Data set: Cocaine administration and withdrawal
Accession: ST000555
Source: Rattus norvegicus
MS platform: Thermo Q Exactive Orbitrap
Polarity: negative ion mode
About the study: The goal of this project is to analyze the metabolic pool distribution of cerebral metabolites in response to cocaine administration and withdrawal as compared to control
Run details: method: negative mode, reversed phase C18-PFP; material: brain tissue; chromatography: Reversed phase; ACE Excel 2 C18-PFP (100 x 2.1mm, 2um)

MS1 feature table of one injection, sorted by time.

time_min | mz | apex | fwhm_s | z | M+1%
5.21 | 397.2 | 6.8e4 | 2 | - | -
5.22 | 265.2 | 7.3e4 | 2 | 1 | 14
5.22 | 356.9 | 5.1e4 | 2 | - | -
5.23 | 225.2 | 6.2e6 | 2 | 1 | 15
5.23 | 286.3 | 9.1e4 | 2 | - | -
5.23 | 450.8 | 4.4e4 | 1 | - | -
5.23 | 297.2 | 6.7e5 | 2 | 1 | 23
5.23 | 294.3 | 3.9e4 | 2 | - | -
5.24 | 249.2 | 1.3e7 | 2 | 1 | 18
5.24 | 462.8 | 1.3e5 | 1 | 1 | 41
5.24 | 294.9 | 1.2e5 | 2 | 1 | 18
5.24 | 273.0 | 1.0e5 | 2 | 1 | 11
5.24 | 501.1 | 5.9e4 | 3 | 1 | 45
5.24 | 475.5 | 4.8e4 | 3 | - | -
5.24 | 497.9 | 4.3e4 | 2 | - | -
5.25 | 213.2 | 1.5e7 | 2 | 1 | 15
5.25 | 426.8 | 2.0e5 | 1 | - | -
5.25 | 258.9 | 1.3e5 | 2 | - | -
5.25 | 237.2 | 9.6e4 | 2 | 1 | 25
5.25 | 591.3 | 6.4e4 | 2 | 1 | 45
5.25 | 299.3 | 1.0e6 | 2 | 1 | 19
5.26 | 385.2 | 6.1e4 | 2 | - | -
5.27 | 400.1 | 7.1e4 | 2 | - | -
5.27 | 233.2 | 5.7e4 | 2 | 1 | 11
5.27 | 398.2 | 5.4e4 | 3 | - | -
5.27 | 359.3 | 4.4e4 | 2 | 1 | 29
5.27 | 275.2 | 2.8e6 | 2 | 1 | 19
5.27 | 263.2 | 4.6e4 | 3 | - | -
5.28 | 311.2 | 5.7e5 | 2 | 1 | 18
5.28 | 398.8 | 1.8e5 | 4 | - | -
5.28 | 716.5 | 1.4e5 | 14 | - | -
5.28 | 394.9 | 6.4e4 | 2 | - | -
5.28 | 287.2 | 3.8e4 | 2 | - | -
5.28 | 251.2 | 3.3e6 | 2 | 1 | 19
5.28 | 239.2 | 1.1e6 | 2 | 1 | 14
5.28 | 542.3 | 4.0e4 | 1 | 1 | 41
5.28 | 291.3 | 4.0e4 | 3 | - | -
5.28 | 888.4 | 3.8e4 | 5 | - | -
5.29 | 617.3 | 6.5e5 | 1 | 1 | 31
5.29 | 281.3 | 3.5e5 | 3 | 1 | 21
5.29 | 876.2 | 6.0e4 | 8 | - | -
5.29 | 518.2 | 6.0e4 | 3 | 1 | 26
5.29 | 354.3 | 3.9e4 | 5 | - | -
5.30 | 593.3 | 7.8e5 | 2 | 1 | 33
5.30 | 354.8 | 1.1e5 | 3 | 1 | 37
5.30 | 421.3 | 5.2e4 | 1 | - | -
5.30 | 254.4 | 2.1e6 | 1 | 1 | 17
5.30 | 253.4 | 7.1e5 | 2 | - | -
5.30 | 353.3 | 3.7e4 | 4 | - | -
5.31 | 227.2 | 8.9e6 | 1 | 1 | 15
5.31 | 494.2 | 1.3e5 | 2 | 1 | 33
5.31 | 454.8 | 1.1e5 | 1 | - | -
5.31 | 901.8 | 5.1e4 | 5 | - | -
5.31 | 889.1 | 4.8e4 | 7 | - | -
5.32 | 569.3 | 8.1e5 | 2 | 1 | 28
5.32 | 346.5 | 1.2e5 | 2 | - | -
5.32 | 399.1 | 9.1e4 | 2 | - | -
5.32 | 273.0 | 7.0e4 | 2 | - | -
5.32 | 660.6 | 6.2e4 | 2 | 1 | 34
5.32 | 347.2 | 5.6e4 | 3 | - | -
5.32 | 385.1 | 5.4e4 | 2 | - | -
5.32 | 301.2 | 2.3e7 | 2 | 1 | 21
5.32 | 277.2 | 1.6e7 | 2 | 1 | 18
5.32 | 578.5 | 5.3e5 | 2 | - | -
5.32 | 554.7 | 4.9e5 | 2 | - | -
5.32 | 577.6 | 1.5e5 | 3 | - | -
5.32 | 322.9 | 1.3e5 | 2 | - | -
5.32 | 601.6 | 1.1e5 | 2 | - | -
5.32 | 556.2 | 8.7e4 | 3 | - | -
5.32 | 605.0 | 5.6e4 | 2 | - | -
5.32 | 625.4 | 5.2e4 | 2 | - | -
5.32 | 632.6 | 5.2e4 | 1 | - | -
5.33 | 531.6 | 1.5e5 | 2 | - | -
5.33 | 409.1 | 3.7e4 | 2 | - | -
5.34 | 325.2 | 6.5e5 | 2 | 1 | 25
5.34 | 530.2 | 5.7e5 | 3 | - | -
5.34 | 265.3 | 1.8e5 | 2 | 1 | 31
5.34 | 505.2 | 1.4e5 | 3 | - | -
5.34 | 532.9 | 9.9e4 | 2 | - | -
5.34 | 791.7 | 6.1e4 | 3 | - | -
5.34 | 293.2 | 6.0e4 | 2 | - | -
5.34 | 553.4 | 5.8e4 | 2 | - | -
5.34 | 319.4 | 5.7e4 | 3 | - | -
5.34 | 585.2 | 5.4e4 | 2 | 1 | 25
5.34 | 538.6 | 4.7e4 | 3 | - | -
5.34 | 93.0 | 4.1e4 | 2 | - | -
5.34 | 403.4 | 3.8e4 | 6 | - | -
5.34 | 457.3 | 3.7e4 | 2 | - | -
5.34 | 253.2 | 8.0e7 | 2 | 1 | 18
5.34 | 506.9 | 9.1e6 | 2 | 1 | 28
5.34 | 506.1 | 2.2e6 | 2 | - | -
5.34 | 298.9 | 1.1e6 | 2 | 1 | 16
5.34 | 365.7 | 1.2e5 | 2 | - | -
5.34 | 874.4 | 6.2e4 | 3 | - | -
5.34 | 351.1 | 6.0e4 | 2 | - | -
5.34 | 699.8 | 4.9e4 | 3 | - | -
5.34 | 862.2 | 4.4e4 | 5 | 1 | 78
5.34 | 612.4 | 4.3e4 | 2 | 1 | 52
5.34 | 337.3 | 4.3e4 | 3 | - | -
5.34 | 890.5 | 4.0e4 | 2 | 1 | 57
